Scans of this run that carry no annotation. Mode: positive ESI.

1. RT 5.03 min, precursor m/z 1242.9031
mass/charge	355.2621	356.2622	373.1692	373.2735	374.2741	391.2840	392.2722	392.2937	426.3198	427.3219	428.3268	429.2639	431.2280	431.2768	432.2800	449.2627	799.5685	800.5710	817.4874	817.5807	818.5858	819.5972	820.5483	834.6131	835.6209	839.5656	840.5762
norm. int.	0.18	0.06	0.02	0.60	0.21	0.09	0.03	0.03	1.00	0.31	0.07	0.02	0.06	0.44	0.05	0.04	0.07	0.03	0.05	0.41	0.24	0.08	0.02	0.09	0.04	0.16	0.03

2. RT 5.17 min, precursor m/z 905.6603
mass/charge	337.2470	339.2605	355.2515	356.2736	356.2869	414.2964	415.3055	428.2360	428.2780	430.2110	430.2915	431.2904	442.3274	462.2639	464.2870	498.2607	500.2914	500.3317	501.3084	512.3177	513.3275	514.3506	515.2373	515.3478	516.2595	516.3096	516.3623	560.2495
norm. int.	0.03	0.02	0.03	0.04	0.04	0.05	0.02	0.02	0.04	0.03	0.12	0.03	0.02	0.05	0.06	0.03	0.03	0.03	0.04	0.04	0.04	1.00	0.02	0.25	0.03	0.04	0.15	0.03

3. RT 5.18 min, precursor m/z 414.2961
mass/charge	107.0838	109.0775	157.9464	184.0703	195.1137	199.1109	213.1570	215.0623	245.0785	246.0521	269.0259	304.1849	412.2727	414.2977
norm. int.	0.07	0.05	0.06	0.09	0.06	0.05	0.06	0.06	0.07	0.06	0.07	0.07	0.05	1.00

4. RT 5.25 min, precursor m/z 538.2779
mass/charge	148.0036	148.9971	158.0832	184.0721	211.1524	215.1498	273.1605	312.2891	337.2596	359.2425	377.2426	395.2556	396.2597	411.2592	413.2603	414.2859	422.3155	431.2672	441.3192	465.2614	484.1731	484.2400	485.2535	486.2631	502.2534	503.2579	520.2717	536.3151
norm. int.	1.00	0.06	0.05	0.31	0.07	0.05	0.07	0.07	0.09	0.09	0.08	0.34	0.08	0.06	0.46	0.15	0.08	0.09	0.06	0.05	0.08	0.45	0.17	0.06	0.34	0.25	0.08	0.11

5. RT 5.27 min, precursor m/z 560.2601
mass/charge	140.0721	148.0052	175.1219	201.1715	208.0667	241.1861	260.0938	277.1931	302.0810	319.2357	335.2440	338.2536	483.3267	500.3078	504.3250	516.2187	523.2960	528.3821	529.3692	544.3680	554.2426	558.2473	558.3196	558.3522	560.2645
norm. int.	0.04	0.03	0.04	0.04	0.03	0.05	0.03	0.05	0.03	0.03	0.04	0.04	0.04	0.03	0.04	0.06	0.07	0.07	0.03	0.04	0.03	0.04	0.04	0.05	1.00

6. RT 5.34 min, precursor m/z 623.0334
mass/charge	125.9902	269.9312	287.9470	289.9427	291.9418	309.9367	311.9524	329.9584	331.9547	333.9479	351.9549	353.9527	373.9617	393.9698	395.9564	413.9712	415.9690	455.9895	457.9845	475.9910	476.9940	477.9888	478.9901	540.0055	541.0042	558.0173	559.0216	623.0316
norm. int.	0.05	0.04	0.07	0.07	0.06	0.04	0.04	0.05	0.19	0.06	0.08	0.07	0.04	0.22	0.05	0.13	0.16	0.19	0.08	0.20	0.04	0.37	0.06	1.00	0.10	0.31	0.04	0.82

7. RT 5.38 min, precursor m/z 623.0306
mass/charge	245.9423	269.9308	287.9470	289.9424	290.9282	291.9402	329.9592	331.9514	333.9424	351.9579	353.9516	354.9427	373.9611	393.9651	395.9712	413.9761	415.9700	416.9572	455.9871	457.9823	475.9921	477.9904	478.9830	540.0038	541.0037	558.0148	559.0160	623.0312
norm. int.	0.05	0.05	0.07	0.09	0.06	0.04	0.06	0.09	0.04	0.07	0.06	0.04	0.05	0.18	0.04	0.22	0.17	0.04	0.21	0.06	0.24	0.35	0.05	1.00	0.11	0.37	0.05	0.98

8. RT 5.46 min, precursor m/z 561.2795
mass/charge	142.9373	146.9859	159.1124	160.1267	160.9453	166.0914	215.1550	220.1608	230.9689	312.0945	441.3360	508.3687	526.2969	528.2831	558.2549	559.2648	561.2771
norm. int.	1.00	0.05	0.05	0.04	0.05	0.04	0.05	0.05	0.04	0.04	0.06	0.06	0.05	0.04	0.09	0.08	0.66

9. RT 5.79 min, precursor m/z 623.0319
mass/charge	245.9397	274.9323	287.9411	289.9436	291.9363	329.9551	331.9525	333.9546	349.9605	351.9601	361.2686	371.9708	393.9688	395.9648	413.9742	415.9700	455.9901	456.9900	457.9858	475.9913	477.9850	478.9702	478.9983	540.0045	541.0114	558.0157	559.0101	623.0308
norm. int.	0.05	0.06	0.05	0.08	0.05	0.05	0.15	0.04	0.05	0.10	0.12	0.05	0.21	0.07	0.11	0.16	0.17	0.06	0.08	0.26	0.35	0.05	0.05	0.99	0.15	0.35	0.05	1.00

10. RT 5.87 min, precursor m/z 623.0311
mass/charge	125.9899	184.0710	287.9487	289.9439	290.9280	309.9527	331.9497	333.9510	351.9645	352.9392	353.9514	373.9629	393.9661	395.9632	411.9722	413.9784	415.9700	455.9893	457.9839	475.9917	477.9832	478.9778	494.0018	540.0081	541.0134	558.0182	559.0259	623.0328
norm. int.	0.06	0.05	0.05	0.07	0.05	0.05	0.07	0.06	0.13	0.04	0.05	0.06	0.16	0.05	0.04	0.16	0.12	0.19	0.09	0.20	0.31	0.07	0.05	1.00	0.11	0.28	0.04	0.89

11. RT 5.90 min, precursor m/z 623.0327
mass/charge	268.9813	269.9398	287.9517	289.9453	290.9258	329.9591	331.9462	333.9474	351.9553	352.9466	353.9559	391.9697	393.9693	413.9749	415.9779	416.9652	433.9791	455.9866	457.9880	459.2478	475.9936	477.9910	478.9852	540.0061	541.0139	558.0199	559.0252	623.0319
norm. int.	0.04	0.05	0.06	0.07	0.06	0.04	0.13	0.04	0.08	0.05	0.05	0.04	0.18	0.13	0.21	0.05	0.04	0.20	0.06	0.05	0.22	0.44	0.05	1.00	0.12	0.38	0.04	0.94

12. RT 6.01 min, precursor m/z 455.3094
mass/charge	191.1342	228.1283	251.1447	277.1474	283.2884	303.0703	313.2287	339.1166	366.0227	422.3466	453.3004	455.3088
norm. int.	0.05	0.04	0.04	0.05	0.05	0.06	0.04	0.05	0.04	0.09	0.05	1.00

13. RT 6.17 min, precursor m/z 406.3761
mass/charge	107.0791	109.0974	121.1037	123.1184	135.1144	148.0743	149.1319	184.0706	231.2253	261.2343	261.2591	290.2834	291.2898	292.1165	292.2974	293.2928	294.2602	304.2988	306.3043	320.2812	322.3121	323.3115	333.2416	333.3219	334.3327	336.3305	363.3363	364.3337
norm. int.	0.04	0.14	0.04	0.04	0.17	0.04	0.04	0.09	0.05	0.06	0.27	0.73	0.21	0.04	1.00	0.32	0.07	0.13	0.06	0.08	0.20	0.08	0.06	0.52	0.15	0.05	0.07	0.10

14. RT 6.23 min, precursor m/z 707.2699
mass/charge	101.0632	179.1545	184.0708	185.0744	186.0663	195.9635	204.0815	240.8575	243.0542	243.0934	270.9553	318.8199	365.0319	365.1321	366.0387	366.1381	406.1422	408.2627	507.0774	545.2220	554.3073	560.2680	574.1722	644.0045
norm. int.	0.03	0.02	0.85	0.14	0.05	0.02	0.02	0.03	0.03	0.05	0.03	0.03	0.05	1.00	0.02	0.34	0.02	0.02	0.03	0.03	0.02	0.04	0.03	0.04

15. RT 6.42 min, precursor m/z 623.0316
mass/charge	184.0755	274.9330	287.9440	289.9468	290.9283	291.9332	292.9217	329.9563	331.9447	349.9612	351.9583	353.9566	371.9616	393.9668	413.9777	415.9736	416.9527	455.9845	457.9824	475.9978	477.9874	478.9897	494.0024	540.0068	541.0062	558.0186	559.0275	623.0298
norm. int.	0.10	0.04	0.07	0.08	0.06	0.06	0.06	0.08	0.13	0.06	0.07	0.05	0.05	0.22	0.14	0.19	0.05	0.26	0.07	0.26	0.38	0.06	0.05	1.00	0.17	0.40	0.06	0.86

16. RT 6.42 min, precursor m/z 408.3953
mass/charge	95.0841	97.1038	109.1003	123.1159	137.1367	184.0634	223.0533	225.0428	227.0304	235.2418	251.2299	253.2514	254.2507	264.2675	265.2662	266.2822	267.2762	278.2795	282.2805	294.2776	295.2802	299.0510	300.0615	307.3083	308.2987	323.3091	324.3135	365.3542
norm. int.	0.12	0.08	0.19	0.09	0.08	0.10	0.14	0.40	0.08	0.23	0.08	0.34	0.09	0.73	0.13	0.75	0.09	0.08	0.11	1.00	0.30	0.20	0.08	0.50	0.08	0.18	0.11	0.22

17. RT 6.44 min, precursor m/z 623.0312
mass/charge	125.9930	184.0716	269.9348	288.9307	289.9482	290.9267	329.9613	331.9488	333.9492	351.9575	353.9495	393.9731	395.9581	411.9862	413.9760	415.9727	455.9888	457.9747	475.9943	477.9863	478.9782	494.0141	539.8717	540.0056	541.0110	558.0182	559.0266	623.0294
norm. int.	0.09	0.07	0.05	0.04	0.08	0.05	0.06	0.08	0.06	0.07	0.05	0.25	0.05	0.05	0.22	0.13	0.18	0.08	0.22	0.40	0.05	0.06	0.04	1.00	0.16	0.35	0.05	0.90

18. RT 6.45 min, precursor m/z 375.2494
mass/charge	97.0690	119.0903	135.1294	145.1012	173.0492	183.1121	184.0768	207.0883	234.2247	239.1740	249.0934	269.9513	289.1173	355.2669	356.2678	375.2467
norm. int.	0.03	0.03	0.05	0.04	0.03	0.03	0.06	0.03	0.03	0.04	0.04	0.04	0.03	0.10	0.04	1.00

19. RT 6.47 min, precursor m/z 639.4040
mass/charge	126.0196	169.9619	184.0745	331.1672	331.2201	332.1858	332.2283	333.2070	333.2443	334.2095	335.1209	336.1225	339.1385	341.3057	406.2242	473.3597	527.1620	553.2927	639.4108
norm. int.	0.01	0.01	0.08	0.02	0.13	0.02	0.04	0.02	0.01	0.01	0.03	0.01	0.01	0.02	0.01	0.01	0.01	0.01	1.00

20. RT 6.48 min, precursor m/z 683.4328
mass/charge	155.0824	184.0726	185.0764	187.0038	216.9243	262.0635	305.1811	331.2138	353.3246	375.1928	375.2452	376.2507	377.1992	408.2147	487.2292	487.2702	488.2621	488.2939	534.2648	546.3826	554.2493	605.6921	622.0325	624.3018	637.2576	652.1493	658.2459	683.4297
norm. int.	0.02	0.07	0.02	0.02	0.03	0.02	0.02	0.03	0.03	0.03	0.19	0.02	0.02	0.02	0.02	0.03	0.03	0.02	0.02	0.02	0.02	0.03	0.03	0.02	0.02	0.02	0.02	1.00

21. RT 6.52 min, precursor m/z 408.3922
mass/charge	95.0835	97.1043	109.0993	184.0779	235.2389	236.2504	253.2523	263.2673	264.2655	266.2826	267.2967	282.2835	292.2950	293.2997	294.2807	294.3129	295.2980	307.3118	308.3124	322.3109	323.3066	324.3274	325.3181	335.3399	336.3389	365.3470	366.3504	408.3893
norm. int.	0.19	0.13	0.12	0.16	0.20	0.12	0.27	0.10	0.67	0.27	0.11	0.13	1.00	0.27	0.73	0.97	0.57	0.32	0.18	0.15	0.13	0.30	0.13	0.87	0.23	0.22	0.13	0.41

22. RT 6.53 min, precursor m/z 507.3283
mass/charge	96.0845	104.1059	125.0082	127.0361	155.0099	155.0610	171.0714	182.0448	183.0947	184.0732	191.9953	227.1207	243.1225	323.3108	335.1193	341.3026	358.3294	367.3130	381.1763	421.2112	435.2335	446.2296	474.3144	505.2601	507.3275
norm. int.	0.03	0.10	0.02	0.02	0.02	0.02	0.03	0.02	0.02	0.12	0.02	0.03	0.04	0.02	0.02	0.02	0.02	0.03	0.03	0.02	0.03	0.02	0.02	0.02	1.00

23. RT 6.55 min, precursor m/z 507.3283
mass/charge	98.9624	104.1041	124.9989	156.0609	171.0610	174.0108	177.0186	181.0243	183.0781	184.0728	202.1146	367.3083	381.1827	384.6918	422.2374	507.3271
norm. int.	0.03	0.10	0.07	0.03	0.03	0.02	0.02	0.04	0.02	0.26	0.02	0.04	0.05	0.02	0.04	1.00

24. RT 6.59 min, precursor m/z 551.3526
mass/charge	104.1066	109.0999	111.1149	124.9968	152.0560	162.0425	171.0408	184.0723	185.0722	190.9665	198.9763	207.9922	210.0579	281.1065	332.1929	341.2987	342.2950	443.2578	444.1533	461.2599	462.2575	463.2176	475.2018	549.2742	551.3558
norm. int.	0.19	0.04	0.04	0.04	0.04	0.04	0.04	0.71	0.09	0.05	0.14	0.09	0.06	0.04	0.04	0.14	0.09	0.04	0.04	0.17	0.07	0.04	0.05	0.05	1.00

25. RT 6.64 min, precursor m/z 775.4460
mass/charge	159.0093	160.0106	184.0706	263.1645	263.1989	264.1941	313.1113	313.1778	314.1829	315.1751	399.2147	400.2192	401.2230
norm. int.	0.37	0.02	0.09	0.02	0.07	0.03	0.03	0.52	0.08	0.04	1.00	0.29	0.08

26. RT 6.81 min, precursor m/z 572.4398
mass/charge	109.0979	111.0867	123.0975	135.1181	158.0856	185.0741	236.2348	237.2009	237.2403	256.2522	264.2687	289.8754	311.2988	474.4153	474.4616
norm. int.	0.04	0.04	0.04	0.06	0.05	0.04	1.00	0.05	0.32	0.06	0.17	0.05	0.05	0.05	0.06

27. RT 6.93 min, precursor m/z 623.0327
mass/charge	125.9917	184.0728	245.9404	269.9360	287.9459	289.9426	291.9402	311.9458	329.9595	331.9521	333.9547	351.9560	353.9478	373.9612	393.9720	395.9676	413.9749	415.9740	455.9850	457.9827	475.9888	477.9898	540.0089	541.0111	558.0208	559.0331	602.0270	623.0317
norm. int.	0.07	0.17	0.04	0.06	0.06	0.07	0.06	0.04	0.05	0.13	0.04	0.13	0.05	0.04	0.22	0.07	0.19	0.16	0.18	0.10	0.29	0.45	1.00	0.12	0.38	0.04	0.04	0.91

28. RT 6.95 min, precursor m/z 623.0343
mass/charge	125.9911	184.0745	204.9741	267.9414	287.9501	289.9440	290.9241	329.9612	331.9490	332.9380	351.9547	353.9634	373.9608	391.9677	393.9678	395.9626	413.9767	415.9740	416.9558	455.9892	457.9836	475.9912	477.9867	478.9784	540.0026	541.0071	558.0161	623.0338
norm. int.	0.05	0.06	0.06	0.06	0.07	0.09	0.08	0.09	0.12	0.05	0.10	0.05	0.07	0.05	0.25	0.07	0.23	0.15	0.07	0.27	0.07	0.32	0.45	0.10	1.00	0.17	0.32	1.00

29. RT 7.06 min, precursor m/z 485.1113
mass/charge	184.0697	224.0642	225.0475	226.0343	228.0431	228.2197	250.0161	263.0400	283.2588	300.0558	301.0560	319.0908	337.0785	337.1187	375.1724	376.1494	416.1842	485.1080
norm. int.	0.05	0.02	0.03	0.02	0.03	0.03	0.02	0.08	0.02	0.03	0.02	0.07	0.02	0.02	0.09	0.02	0.02	1.00

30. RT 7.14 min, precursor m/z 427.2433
mass/charge	109.0940	167.1039	168.1069	171.0092	188.9762	189.0167	189.9763	190.0238	216.9703	301.1403	315.1145	316.1149	345.1687	367.1799	427.2385
norm. int.	0.11	0.67	0.06	0.11	0.07	0.54	0.06	0.06	0.06	0.32	0.63	0.21	0.05	0.06	1.00

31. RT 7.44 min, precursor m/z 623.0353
mass/charge	269.9394	287.9467	289.9462	290.9270	291.9352	309.9503	310.9991	311.9413	331.9503	351.9618	353.9621	373.9698	391.9790	393.9680	395.9611	413.9764	415.9721	455.9860	457.9807	475.9464	475.9987	477.9920	478.9983	539.8813	540.0085	541.0128	558.0139	623.0343
norm. int.	0.04	0.07	0.09	0.05	0.04	0.06	0.05	0.06	0.11	0.09	0.05	0.04	0.06	0.27	0.06	0.15	0.14	0.23	0.09	0.09	0.24	0.43	0.05	0.08	1.00	0.14	0.27	0.80

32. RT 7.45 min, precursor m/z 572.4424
mass/charge	151.1447	165.1164	175.0470	184.0705	234.9261	236.1840	236.2368	237.1604	237.2393	238.2121	238.2514	265.2477	301.2202	302.2158	474.4738	476.4784	529.3431
norm. int.	0.04	0.04	0.04	0.07	0.04	0.04	1.00	0.04	0.13	0.05	0.12	0.05	0.11	0.04	0.04	0.05	0.05

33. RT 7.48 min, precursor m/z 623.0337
mass/charge	125.9884	184.0711	247.9309	287.9421	289.9474	290.9292	292.9223	331.9545	351.9570	353.9622	373.9563	393.9741	395.9615	413.9766	415.9751	455.9832	457.9879	475.9854	477.9929	478.9648	539.8939	540.0073	541.0049	557.9242	558.0176	558.9811	559.0270	623.0364
norm. int.	0.04	0.05	0.08	0.04	0.08	0.07	0.05	0.15	0.11	0.10	0.05	0.18	0.05	0.12	0.19	0.22	0.07	0.20	0.46	0.04	0.06	1.00	0.12	0.05	0.34	0.05	0.04	0.88

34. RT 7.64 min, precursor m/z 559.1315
mass/charge	162.9490	175.1343	184.0759	223.0638	225.0481	226.0618	226.9525	227.0434	283.3001	286.0128	286.9906	287.0189	301.0174	302.0375	304.0212	356.0534	356.0815	357.0507	361.0172	375.0619	512.4142	559.1312
norm. int.	0.01	0.01	0.02	0.01	0.02	0.01	0.01	0.01	0.01	0.02	0.01	0.01	0.01	0.01	0.01	0.01	0.01	0.01	0.01	0.01	0.01	1.00

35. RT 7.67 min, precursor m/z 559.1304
mass/charge	184.0724	194.0839	240.1236	556.4044	557.3834	559.1286
norm. int.	0.07	0.04	0.04	0.04	0.04	1.00

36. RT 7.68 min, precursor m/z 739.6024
mass/charge	146.9800	164.9955	184.0722	185.0701	196.0723	200.9594	279.2646	282.2802	381.2947	382.2978	383.3055	385.2163	558.4688	681.4871
norm. int.	0.22	0.03	0.51	0.02	0.03	0.02	0.03	0.03	1.00	0.23	0.04	0.03	0.02	0.03

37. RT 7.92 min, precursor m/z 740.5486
mass/charge	98.0989	139.1112	146.9801	184.0406	184.0723	185.0480	185.0791	196.0685	200.9434	279.2483	280.2752	282.2769	283.2881	301.1464	313.2714	336.9276	514.4410	537.4993	557.4833	558.4610	559.4782	559.5178	681.4499	681.4887	682.4825	683.4592	738.5352	740.5482
norm. int.	0.03	0.03	0.37	0.14	1.00	0.03	0.04	0.04	0.05	0.02	0.03	0.09	0.03	0.02	0.02	0.04	0.02	0.03	0.04	0.02	0.03	0.03	0.05	0.07	0.05	0.03	0.03	0.06

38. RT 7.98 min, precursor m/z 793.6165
mass/charge	146.9812	184.0732	185.0757	607.5167	608.5237	609.5411	610.4857	610.5454	611.5417	731.4996	732.4706	732.5164	733.5372	734.5388	735.5468	738.5405	791.5562	793.6104
norm. int.	0.13	1.00	0.05	0.02	0.11	0.06	0.02	0.10	0.04	0.05	0.03	0.04	0.03	0.09	0.05	0.02	0.07	0.03

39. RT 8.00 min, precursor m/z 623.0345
mass/charge	206.9705	269.9400	287.9441	289.9383	290.9214	291.9386	329.2405	329.9621	331.9566	351.9632	393.9682	395.9595	413.9814	415.9695	416.9651	455.9705	457.9582	475.9928	477.9877	478.9629	493.9966	539.8986	540.0081	541.0140	558.0228	559.0184	620.0924	623.0328
norm. int.	0.06	0.06	0.07	0.07	0.06	0.11	0.07	0.06	0.13	0.12	0.28	0.09	0.15	0.18	0.06	0.16	0.06	0.27	0.31	0.06	0.09	0.08	1.00	0.13	0.36	0.06	0.13	0.85

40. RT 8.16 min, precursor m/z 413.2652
mass/charge	137.1418	184.0321	184.0763	188.9495	189.0146	190.0152	227.1212	300.9930	301.1416	302.1282	303.1489	411.3390	413.2641
norm. int.	0.04	0.05	0.21	0.04	0.20	0.04	0.04	0.06	0.60	0.10	0.05	0.08	1.00

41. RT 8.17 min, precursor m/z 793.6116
mass/charge	146.9805	184.0718	185.0764	200.9518	413.2142	413.2652	608.5458	609.5403	610.4585	610.5485	611.5578	664.4512	723.5529	732.5111	734.4402	734.5526	735.4827	735.5459	736.5516	738.4930	791.5499	791.6025	793.6234
norm. int.	0.10	1.00	0.09	0.04	0.02	0.08	0.07	0.05	0.03	0.16	0.04	0.02	0.03	0.05	0.03	0.08	0.02	0.04	0.02	0.02	0.04	0.03	0.04

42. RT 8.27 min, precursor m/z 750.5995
mass/charge	184.0724	185.0763	189.0159	301.1402	302.1489	413.2630	414.2663	415.2699
norm. int.	0.20	0.03	0.03	0.14	0.03	1.00	0.26	0.05

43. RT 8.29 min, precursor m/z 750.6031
mass/charge	184.0719	185.0772	189.0156	301.1389	302.1442	413.2646	414.2684	415.2677
norm. int.	0.33	0.07	0.02	0.06	0.02	1.00	0.31	0.03

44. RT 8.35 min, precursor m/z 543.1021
mass/charge	158.9601	184.0754	200.9510	216.9212	226.8627	226.9527	256.2617	267.1578	283.2456	294.8618	311.2988	485.2763	513.4023	540.5091	541.3921	541.5355
norm. int.	0.12	0.11	1.00	0.09	0.08	0.07	0.15	0.06	0.10	0.08	0.10	0.06	0.07	0.09	0.06	0.06

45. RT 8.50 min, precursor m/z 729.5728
mass/charge	146.9790	184.0721	185.0712	196.0718	200.9531	226.9489	320.8633	343.2244	344.2306	361.1936	361.2323	668.4496	711.5770	712.5069	712.5775	729.5813
norm. int.	0.02	1.00	0.03	0.02	0.02	0.02	0.04	0.22	0.03	0.02	0.05	0.03	0.03	0.02	0.03	0.14

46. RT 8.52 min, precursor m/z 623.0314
mass/charge	200.9534	226.9447	269.9446	287.9473	289.9387	311.9544	331.9532	349.9640	351.9598	352.9471	353.9316	371.9732	393.9757	413.9625	413.9813	415.9723	416.9436	455.9532	455.9964	457.9883	475.9961	477.9862	478.9826	540.0021	540.9700	541.0103	558.0166	623.0345
norm. int.	0.05	0.08	0.05	0.06	0.13	0.05	0.14	0.05	0.16	0.06	0.08	0.06	0.16	0.09	0.10	0.13	0.06	0.09	0.09	0.08	0.15	0.36	0.05	1.00	0.06	0.13	0.29	1.00

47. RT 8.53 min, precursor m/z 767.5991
mass/charge	125.0028	146.9827	184.0168	184.0720	185.0729	226.9489	441.2999	584.5320	585.5300	708.5283	709.5344	765.5458
norm. int.	0.03	0.05	0.02	1.00	0.06	0.04	0.03	0.11	0.05	0.11	0.03	0.02

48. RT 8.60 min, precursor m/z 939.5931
mass/charge	96.0734	163.9988	184.0736	200.9512	219.1732	226.9132	226.9481	305.9766	310.1084	404.9111	420.8981	430.9199	524.2603	524.5809	528.7849	531.9250	532.7707	548.4406	661.3743	661.4119	739.5500	746.5552	797.6423	856.7857	937.4340	937.5192	937.5692	939.6028
norm. int.	0.01	0.01	0.03	0.02	0.01	0.01	0.04	0.01	0.01	0.01	0.01	0.01	0.01	0.01	0.01	0.01	0.01	0.01	0.01	0.01	0.01	0.01	0.01	0.01	0.02	0.02	0.04	1.00

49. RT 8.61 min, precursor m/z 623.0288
mass/charge	125.9898	200.9496	212.9177	216.9249	226.9529	269.9352	292.9312	310.9554	311.9434	329.9505	331.9592	332.9267	340.3637	353.9483	393.9722	395.9599	411.9962	413.9774	415.9766	455.9977	475.9955	477.9848	478.9861	494.0316	540.0080	541.0120	558.0172	623.0362
norm. int.	0.08	0.16	0.06	0.10	0.15	0.09	0.06	0.07	0.09	0.07	0.11	0.06	0.06	0.12	0.23	0.06	0.07	0.13	0.11	0.22	0.25	0.34	0.05	0.06	1.00	0.15	0.26	0.80

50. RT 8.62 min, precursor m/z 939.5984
mass/charge	104.1106	134.9967	184.0769	200.9387	226.9523	270.9843	302.1819	336.9285	362.9271	378.9257	404.9041	455.3145	504.8649	508.5786	514.8641	540.8790	541.3579	598.8554	639.2805	639.4048	661.4182	740.5476	741.5837	805.5884	806.5810	937.5798	937.6236	939.5982
norm. int.	0.01	0.01	0.03	0.02	0.08	0.01	0.01	0.02	0.01	0.01	0.01	0.02	0.01	0.01	0.01	0.01	0.01	0.01	0.01	0.01	0.02	0.01	0.01	0.01	0.01	0.01	0.02	1.00

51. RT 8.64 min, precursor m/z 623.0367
mass/charge	226.9451	245.9407	247.9328	270.0025	274.9247	290.9291	291.9310	329.9596	331.9555	351.9409	351.9684	353.9557	393.9706	413.9754	415.9726	455.9905	475.9998	477.9344	477.9892	478.9924	494.0007	539.9333	540.0063	541.0089	558.0259	559.0182	621.4149	623.0303
norm. int.	0.08	0.06	0.06	0.07	0.06	0.07	0.07	0.08	0.10	0.08	0.10	0.12	0.27	0.17	0.08	0.13	0.22	0.08	0.26	0.07	0.06	0.11	0.93	0.11	0.21	0.07	0.07	1.00

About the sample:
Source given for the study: animalia
Instrument: maXis
Preparation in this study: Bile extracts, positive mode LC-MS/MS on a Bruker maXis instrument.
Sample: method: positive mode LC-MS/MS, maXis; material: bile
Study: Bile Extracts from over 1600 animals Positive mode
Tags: Bile Acids, Animals, Bile Salts
